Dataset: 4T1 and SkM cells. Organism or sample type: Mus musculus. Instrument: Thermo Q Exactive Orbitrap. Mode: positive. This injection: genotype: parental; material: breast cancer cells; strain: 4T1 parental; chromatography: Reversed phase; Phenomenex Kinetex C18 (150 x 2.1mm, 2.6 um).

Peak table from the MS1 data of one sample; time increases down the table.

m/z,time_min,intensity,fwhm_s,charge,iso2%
140.986,1.79,7.6e4,13,-,-
143.959,1.79,7.1e4,10,-,-
123.046,1.79,7.1e4,4,-,-
285.132,1.79,7.0e4,2,-,-
199.180,1.79,6.4e4,13,-,-
166.098,1.79,5.8e4,2,-,-
166.004,1.79,4.9e4,1,-,-
172.153,1.79,4.6e4,2,-,-
196.017,1.79,3.3e5,8,-,-
109.022,1.79,2.6e5,11,-,-
200.012,1.79,2.6e5,4,-,-
171.100,1.79,2.0e5,75,-,-
103.050,1.79,1.8e5,74,-,-
217.979,1.79,1.8e5,5,-,-
133.065,1.79,1.8e5,2,-,-
297.133,1.79,1.6e5,2,-,-
337.125,1.79,1.2e5,2,-,-
176.953,1.79,1.1e5,6,-,-
108.023,1.79,1.1e5,8,-,-
169.086,1.79,1.1e5,4,-,-
199.015,1.79,1.0e5,8,-,-
373.185,1.79,8.9e4,2,-,-
213.983,1.79,8.9e4,5,-,-
239.175,1.79,8.1e4,4,-,-
168.999,1.79,8.0e4,5,-,-
149.988,1.79,7.8e4,7,-,-
142.984,1.79,7.1e4,3,-,-
162.983,1.79,6.5e4,5,-,-
143.070,1.79,5.9e4,2,-,-
133.993,1.79,5.8e4,7,-,-
200.070,1.79,5.7e4,2,-,-
260.185,1.79,5.6e4,2,-,-
261.465,1.79,5.2e4,2,-,-
178.949,1.79,4.9e4,3,-,-
331.915,1.79,3.7e4,2,-,-
114.017,1.80,2.7e5,5,-,-
245.138,1.80,2.5e5,2,-,-
69.045,1.80,1.8e5,20,-,-
227.128,1.80,1.1e5,1,-,-
304.248,1.80,1.0e5,4,-,-
